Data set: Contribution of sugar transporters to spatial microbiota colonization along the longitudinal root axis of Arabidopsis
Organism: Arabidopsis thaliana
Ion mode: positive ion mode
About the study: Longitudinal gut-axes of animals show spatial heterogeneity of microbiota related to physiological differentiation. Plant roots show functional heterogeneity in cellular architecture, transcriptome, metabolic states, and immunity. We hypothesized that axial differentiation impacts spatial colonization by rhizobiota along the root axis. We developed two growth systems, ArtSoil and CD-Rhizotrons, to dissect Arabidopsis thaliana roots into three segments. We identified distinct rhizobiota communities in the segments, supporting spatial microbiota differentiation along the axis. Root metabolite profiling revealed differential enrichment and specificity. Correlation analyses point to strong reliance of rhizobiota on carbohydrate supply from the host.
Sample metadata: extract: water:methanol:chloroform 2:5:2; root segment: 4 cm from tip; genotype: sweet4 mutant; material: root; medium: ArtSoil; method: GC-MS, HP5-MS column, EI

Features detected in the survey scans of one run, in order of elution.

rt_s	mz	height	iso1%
1197	206.1	1.1e4	-
1197	145.1	9.4e3	-
1197	247.1	8.9e3	25
1197	306.1	8.2e3	-
1197	232.1	8.0e3	-
1197	101.0	7.9e3	-
1197	241.1	7.4e3	-
1197	81.0	7.2e3	-
1197	293.1	6.9e3	32
1197	435.2	6.7e3	-
1197	227.1	6.7e3	-
1197	134.0	6.6e3	-
1197	177.0	6.4e3	-
1197	142.0	6.3e3	-
1197	163.0	6.1e3	-
1197	199.1	6.1e3	18
1197	113.0	5.8e3	-
1197	175.0	5.2e3	22
1197	317.1	5.2e3	-
1197	102.1	5.1e3	-
1197	307.1	5.1e3	30
1197	115.0	5.1e3	-
1197	173.0	4.9e3	-
1197	141.0	4.9e3	-
1197	359.1	4.6e3	-
1197	135.0	4.5e3	18
1197	255.0	4.2e3	-
1197	303.1	4.1e3	-
1197	318.1	3.9e3	-
1197	202.1	3.9e3	-
1197	417.0	3.8e3	32
1197	436.2	3.6e3	-
1197	153.0	3.5e3	-
1197	242.1	3.2e3	-
1197	304.1	3.0e3	-
1197	234.1	2.8e3	-
1197	187.0	2.7e3	-
1197	464.2	2.5e3	47
1197	373.1	2.3e3	-
1197	256.1	2.3e3	-
1197	88.0	2.0e3	-
1197	179.0	1.8e3	-
1198	259.1	1.5e4	24
1198	267.0	1.5e4	25
1198	345.1	1.3e4	38
1198	415.1	1.2e4	41
1198	401.0	1.1e4	40
1198	327.0	9.8e3	35
1198	450.2	9.8e3	-
1198	265.0	9.2e3	31
1198	505.1	8.6e3	35
1198	325.0	8.1e3	36
1198	279.1	7.4e3	-
1198	233.1	7.3e3	-
1198	399.0	5.5e3	43
1198	339.0	5.3e3	-
1198	292.1	4.5e3	-
1198	201.0	4.2e3	-
1198	489.1	4.1e3	44
1198	161.0	4.1e3	-
1198	461.0	3.7e3	45
1198	475.0	3.5e3	-
1198	463.2	3.4e3	-
1198	167.0	2.7e3	-
1198	263.0	2.6e3	-
1198	577.2	2.6e3	-
1198	185.0	2.5e3	-
1198	340.0	2.4e3	-
1198	459.0	2.4e3	-
1198	335.1	2.3e3	31
1198	535.0	2.2e3	48
1198	250.9	2.2e3	-
1198	353.1	2.1e3	-
1198	275.1	2.1e3	26
1198	228.1	2.1e3	-
1198	235.0	2.0e3	-
1198	285.0	1.9e3	-
1198	476.0	1.8e3	-
1198	384.9	1.8e3	-
1198	377.1	1.7e3	-
1198	289.1	3.5e3	-
1198	270.1	3.0e3	-
1198	249.0	3.0e3	-
1198	413.0	3.0e3	38
1198	280.1	2.7e3	-
1198	61.0	1.9e3	-
1198	178.0	1.8e3	-
1198	374.1	1.7e3	-
1198	197.0	7.0e3	22
1200	284.1	3.9e3	-
1200	247.1	3.3e3	-
1201	313.2	5.0e3	34
1201	83.0	4.6e3	-
1201	97.0	4.0e3	-
1201	213.1	3.9e3	23
1201	71.1	3.8e3	-
1201	111.1	3.7e3	-
1201	85.0	3.2e3	-
1201	70.0	2.9e3	-
1201	112.1	2.0e3	-
1201	239.2	1.6e4	20
1201	201.1	7.7e3	24
1201	329.2	4.5e3	25
1201	95.1	3.2e3	-
1201	98.1	2.7e3	-
1201	109.0	2.2e3	-
1201	139.0	2.1e3	-
1206	159.0	4.0e3	-
1206	70.1	3.3e3	-
1206	113.1	3.0e3	-
1206	123.0	2.0e3	-
1206	228.1	2.0e3	-
1206	170.0	1.8e3	-
1206	313.2	8.1e3	32
1206	329.3	6.8e3	27
1206	83.1	5.8e3	-
1206	71.1	5.6e3	-
1206	97.0	5.5e3	-
1206	145.1	4.5e3	-
1206	98.0	4.4e3	-
1206	213.1	4.4e3	-
1206	95.0	3.8e3	-
1206	247.1	3.7e3	26
1206	143.0	3.6e3	-
1206	112.1	3.4e3	-
1206	109.0	3.0e3	-
1206	82.0	2.9e3	-
1206	139.1	2.8e3	-
1206	84.0	2.8e3	-
1206	173.0	2.7e3	-
1206	469.4	2.2e3	38
1206	171.0	1.8e3	-
1206	68.0	1.7e3	-
1206	125.0	1.7e3	-
1206	201.1	9.9e3	21
1206	111.1	7.2e3	-
1206	85.1	4.3e3	-
1206	169.1	2.6e3	-
1206	246.1	2.6e3	-
1206	229.1	2.6e3	-
1206	172.0	2.4e3	-
1206	231.1	2.4e3	-
1206	297.2	2.1e3	34
1206	154.0	2.0e3	-
1206	215.1	1.9e3	-
1206	129.0	8.9e3	-
1206	132.0	4.8e3	-
1206	156.0	2.7e3	-
1206	157.0	2.6e3	-
1206	99.0	2.5e3	-
1206	367.3	2.0e3	32
1206	204.1	8.0e3	-
1206	185.1	4.9e3	-
1207	296.1	1.8e3	-
1208	363.1	2.6e3	29
1209	314.1	1.9e3	-
1211	203.0	1.8e3	-
1220	221.0	3.4e3	26
1220	295.1	1.7e3	-
1227	399.3	3.3e3	32
1230	314.1	2.7e3	-
1231	242.1	3.9e3	-
1231	243.0	2.1e3	-
1231	361.2	3.9e3	39
1232	156.0	4.2e3	-
1232	355.1	2.5e3	39
1232	315.0	1.8e3	-
1232	218.1	8.2e3	-
1232	389.1	5.0e3	-
1232	373.0	4.9e3	-
1232	390.1	2.8e3	-
1232	219.0	2.6e3	-
1232	466.1	2.3e3	-
1232	374.0	2.1e3	-
1232	375.0	1.8e3	27
1232	530.1	1.7e3	-
1232	391.0	1.7e3	-
1232	451.1	8.9e3	43
1232	178.9	4.1e3	-
1232	467.1	3.4e3	49
1232	529.1	2.9e3	-
1232	187.0	2.1e3	-
1232	311.0	1.7e3	-
1232	348.1	2.6e3	-
1232	259.0	1.9e3	-
1234	143.0	4.2e3	-
1234	82.0	2.4e3	-
1234	112.1	1.2e4	-
1234	70.1	1.2e4	-
1234	71.1	1.1e4	-
1234	113.1	6.5e3	15
1234	83.1	6.5e3	-
1234	84.1	4.9e3	-
1234	98.1	4.7e3	-
1234	97.0	3.7e3	-
1234	297.2	3.3e3	24
1234	125.0	2.9e3	-
1234	166.0	2.6e3	-
1234	111.1	2.2e3	-
1234	158.1	2.2e3	-
